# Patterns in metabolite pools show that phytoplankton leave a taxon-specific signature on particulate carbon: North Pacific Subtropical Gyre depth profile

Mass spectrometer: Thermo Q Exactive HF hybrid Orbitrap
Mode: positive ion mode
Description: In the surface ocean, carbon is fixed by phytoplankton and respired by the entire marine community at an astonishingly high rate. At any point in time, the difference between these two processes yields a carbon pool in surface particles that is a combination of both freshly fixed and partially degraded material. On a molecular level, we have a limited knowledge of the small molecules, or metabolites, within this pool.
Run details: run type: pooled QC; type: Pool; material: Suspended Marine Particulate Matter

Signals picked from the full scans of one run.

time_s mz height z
183 113.071 6.9e5 -
186 131.082 3.8e6 1
186 103.087 1.3e6 -
186 129.066 1.3e6 -
186 114.067 7.0e5 1
187 119.082 1.1e6 -
187 147.077 8.6e5 -
190 136.062 9.2e5 -
195 127.039 1.5e6 -
201 99.056 1.3e6 -
201 140.082 1.1e6 -
211 101.071 3.6e6 1
211 124.087 1.7e6 -
211 126.103 2.4e6 -
212 111.092 1.7e6 -
212 128.118 1.1e6 -
219 151.035 1.1e6 1
223 97.077 6.9e5 -
224 136.062 7.3e5 -
235 127.039 1.7e6 -
240 199.988 1.0e6 -
254 383.153 1.7e6 1
255 460.276 8.3e5 1
256 199.988 1.1e6 -
257 136.062 7.4e5 1
260 199.988 1.0e6 -
276 338.181 3.6e6 1
276 366.213 1.3e6 1
276 343.137 2.7e6 1
276 136.062 7.6e5 1
276 321.155 7.3e5 1
279 127.039 8.6e5 -
290 136.062 1.1e6 1
297 181.102 1.9e6 1
298 127.039 1.1e6 -
298 135.097 1.1e6 1
313 199.988 1.1e6 -
320 95.050 6.8e5 -
324 95.050 1.2e6 -
325 136.062 7.2e5 1
327 95.050 8.7e5 -
335 95.050 9.5e5 -
342 136.062 6.7e5 1
343 118.065 3.3e6 1
343 95.050 8.5e5 -
350 95.050 7.9e5 -
359 191.070 7.5e5 1
362 136.062 8.4e5 1
374 200.147 8.9e5 1
374 95.050 8.7e5 -
379 136.062 6.9e5 -
385 127.039 1.0e6 -
385 136.062 9.5e5 1
386 123.049 7.9e5 -
392 586.308 8.2e5 1
398 111.040 1.3e6 -
398 127.039 9.7e5 -
398 136.062 7.4e5 -
398 123.041 7.2e6 1
398 139.018 6.6e6 -
398 167.013 5.2e6 1
398 151.035 5.1e6 1
398 199.988 2.6e6 1
398 156.991 1.5e6 -
398 139.988 8.8e5 -
398 102.034 1.2e7 -
398 94.046 1.0e7 -
398 164.067 3.7e6 1
398 111.021 2.9e6 -
398 131.534 2.0e6 -
398 95.044 1.7e6 1
398 94.546 1.3e6 -
398 169.977 1.3e6 -
398 114.559 1.3e6 -
398 303.884 1.3e6 -
398 171.993 1.2e6 1
398 102.536 1.1e6 -
398 112.018 1.0e6 1
398 170.469 9.7e5 -
398 180.073 8.0e5 -
398 132.531 7.9e5 -
398 192.062 7.6e5 1
402 164.067 2.2e6 1
402 123.041 1.8e6 1
402 151.035 1.4e6 1
402 156.991 6.7e5 1
402 111.039 9.8e5 -
406 164.067 1.6e6 1
406 123.041 1.3e6 1
408 111.021 8.4e5 -
408 136.062 7.2e5 -
451 136.062 7.8e5 1
459 199.988 8.5e5 -
465 196.048 9.3e5 2
465 188.062 2.1e6 2
465 208.575 9.5e5 2
476 244.191 1.0e6 1
476 226.180 7.1e5 1
490 136.062 1.0e6 1
490 127.039 7.4e5 -
495 136.062 7.8e5 -
497 136.062 8.2e5 -
502 199.988 7.3e5 -
534 180.045 1.5e6 -
542 274.274 1.0e6 1
571 122.547 1.0e7 -
571 110.020 1.0e7 -
571 154.990 6.7e6 1
571 94.046 3.4e6 -
571 199.988 2.9e6 1
571 131.534 2.3e6 -
571 164.067 2.1e6 1
571 111.021 1.9e6 -
571 123.041 1.9e6 1
571 169.977 1.5e6 1
571 109.522 1.3e6 -
571 151.035 1.3e6 1
571 123.049 1.2e6 -
571 132.531 8.8e5 -
571 110.522 8.7e5 -
571 171.993 7.8e5 -
571 139.988 7.8e5 -
571 112.018 7.5e5 -
573 208.040 1.4e6 1
579 199.988 1.1e6 -
585 199.988 7.8e5 -
588 199.988 1.3e6 -
596 199.988 8.1e5 -
606 269.211 1.8e6 1
612 325.238 7.7e5 1
628 242.284 2.0e6 1
628 196.017 1.7e6 -
630 235.169 6.8e5 1
657 313.144 1.7e6 1
668 242.284 1.1e7 1
703 270.279 4.2e6 1
715 130.533 1.2e6 -
773 213.983 6.7e5 -
787 338.342 7.2e5 1
1014 171.149 1.3e6 1
1078 101.071 8.7e5 -
